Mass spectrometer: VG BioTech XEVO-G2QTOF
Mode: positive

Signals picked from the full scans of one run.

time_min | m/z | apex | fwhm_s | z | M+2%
10.68 | 147.932 | 2.1e2 | 5 | - | -
10.68 | 579.295 | 1.5e2 | 4 | - | -
10.69 | 267.268 | 2.2e2 | 3 | - | -
10.69 | 160.982 | 1.4e2 | 9 | - | -
10.69 | 142.130 | 1.2e2 | 3 | - | -
10.69 | 143.957 | 1.2e2 | 3 | - | -
10.70 | 113.015 | 3.3e2 | 2 | - | -
10.70 | 149.930 | 1.6e2 | 9 | - | -
10.70 | 112.520 | 3.8e2 | 7 | - | -
10.70 | 182.962 | 1.7e2 | 2 | - | -
10.71 | 128.108 | 2.3e2 | 6 | - | -
10.71 | 156.989 | 2.5e2 | 3 | - | -
10.71 | 85.076 | 2.5e2 | 5 | - | -
10.71 | 614.481 | 1.6e2 | 1 | - | -
10.71 | 130.049 | 1.4e2 | 2 | - | -
10.72 | 140.996 | 2.1e2 | 2 | - | -
10.72 | 265.249 | 1.4e2 | 3 | - | -
10.72 | 186.981 | 4.0e2 | 8 | - | -
10.72 | 284.907 | 2.6e2 | 1 | - | -
10.72 | 609.285 | 1.8e2 | 2 | - | -
10.72 | 267.266 | 3.3e2 | 1 | - | -
10.72 | 156.984 | 1.4e2 | 2 | - | -
10.73 | 621.276 | 2.1e2 | 2 | - | -
10.73 | 195.994 | 1.8e2 | 2 | - | -
10.73 | 141.983 | 3.6e2 | 3 | - | -
10.73 | 140.993 | 2.4e2 | 9 | - | -
10.73 | 149.930 | 1.8e2 | 1 | - | -
10.73 | 354.407 | 1.7e2 | 3 | - | -
10.73 | 225.166 | 1.7e2 | 1 | - | -
10.73 | 171.148 | 1.7e2 | 7 | - | -
10.73 | 256.919 | 1.5e2 | 2 | - | -
10.74 | 139.987 | 6.1e2 | 7 | - | -
10.74 | 113.017 | 4.3e2 | 5 | - | -
10.74 | 190.957 | 2.0e2 | 8 | - | -
10.74 | 142.991 | 1.2e2 | 3 | - | -
10.74 | 90.506 | 6.8e2 | 5 | - | -
10.74 | 131.533 | 3.1e2 | 6 | - | -
10.74 | 91.506 | 2.3e2 | 4 | - | -
10.75 | 91.502 | 2.6e2 | 6 | - | -
10.75 | 355.413 | 1.5e2 | 3 | - | -
10.76 | 225.163 | 1.3e2 | 3 | - | -
10.76 | 90.509 | 1.8e2 | 3 | - | -
10.76 | 265.252 | 1.3e2 | 2 | - | -
10.76 | 256.914 | 1.5e2 | 2 | - | -
10.78 | 610.280 | 2.8e2 | 4 | - | -
10.78 | 112.516 | 2.4e2 | 3 | - | -
10.79 | 623.290 | 4.8e2 | 5 | - | -
10.79 | 184.982 | 2.5e2 | 5 | - | -
10.79 | 110.020 | 1.9e2 | 5 | - | -
10.80 | 637.277 | 2.3e2 | 6 | - | -
10.80 | 638.271 | 1.7e2 | 3 | - | -
10.81 | 639.433 | 5.2e2 | 6 | - | -
10.81 | 645.219 | 2.8e2 | 7 | 1 | -
10.81 | 1216.510 | 2.7e2 | 2 | - | -
10.81 | 524.365 | 1.5e2 | 5 | - | -
10.82 | 684.489 | 1.6e2 | 5 | - | -
10.85 | 524.377 | 1.9e2 | 6 | - | -
10.85 | 640.427 | 1.6e2 | 5 | - | -
10.85 | 655.278 | 2.4e2 | 9 | - | -
10.85 | 245.229 | 2.1e2 | 5 | - | -
10.85 | 199.167 | 1.7e2 | 13 | - | -
10.85 | 173.135 | 1.7e2 | 2 | - | -
10.86 | 714.292 | 2.4e2 | 3 | - | -
10.86 | 635.430 | 1.7e2 | 5 | - | -
10.86 | 527.433 | 1.5e2 | 5 | - | -
10.87 | 570.599 | 6.9e2 | 2 | - | -
10.87 | 715.311 | 4.1e2 | 4 | - | -
10.87 | 153.127 | 3.6e2 | 13 | - | -
10.87 | 645.209 | 2.1e2 | 7 | - | -
10.87 | 363.309 | 2.0e2 | 6 | - | -
10.87 | 570.617 | 1.9e2 | 5 | - | -
10.87 | 669.264 | 1.8e2 | 4 | - | -
10.87 | 121.065 | 1.8e2 | 11 | - | -
10.87 | 171.152 | 1.7e2 | 7 | - | -
10.87 | 407.337 | 1.7e2 | 8 | - | -
10.87 | 571.592 | 1.7e2 | 5 | - | -
10.87 | 638.281 | 1.6e2 | 4 | - | -
10.87 | 639.243 | 1.5e2 | 7 | - | -
10.87 | 443.351 | 1.4e2 | 5 | - | -
10.87 | 282.282 | 1.3e2 | 2 | - | -
10.87 | 354.404 | 1.3e2 | 9 | - | -
10.88 | 640.287 | 5.6e2 | 7 | - | -
10.88 | 715.294 | 4.5e2 | 5 | 1 | -
10.88 | 591.391 | 4.2e2 | 11 | - | -
10.88 | 620.277 | 4.1e2 | 3 | - | -
10.88 | 685.290 | 3.7e2 | 7 | - | -
10.88 | 223.989 | 2.9e2 | 10 | - | -
10.88 | 509.404 | 2.4e2 | 10 | - | -
10.88 | 466.396 | 2.0e2 | 5 | - | -
10.88 | 321.220 | 1.4e2 | 12 | - | -
10.90 | 263.238 | 4.7e2 | 5 | - | -
10.90 | 605.255 | 3.8e2 | 4 | - | -
10.90 | 297.238 | 3.3e2 | 7 | - | -
10.90 | 268.082 | 3.2e2 | 8 | - | -
10.90 | 407.291 | 2.7e2 | 5 | - | -
10.90 | 669.306 | 2.3e2 | 19 | - | -
10.90 | 411.207 | 1.7e2 | 7 | - | -
10.90 | 301.032 | 1.6e2 | 5 | - | -
10.90 | 317.207 | 1.3e2 | 4 | - | -
10.90 | 111.116 | 1.3e2 | 15 | - | -
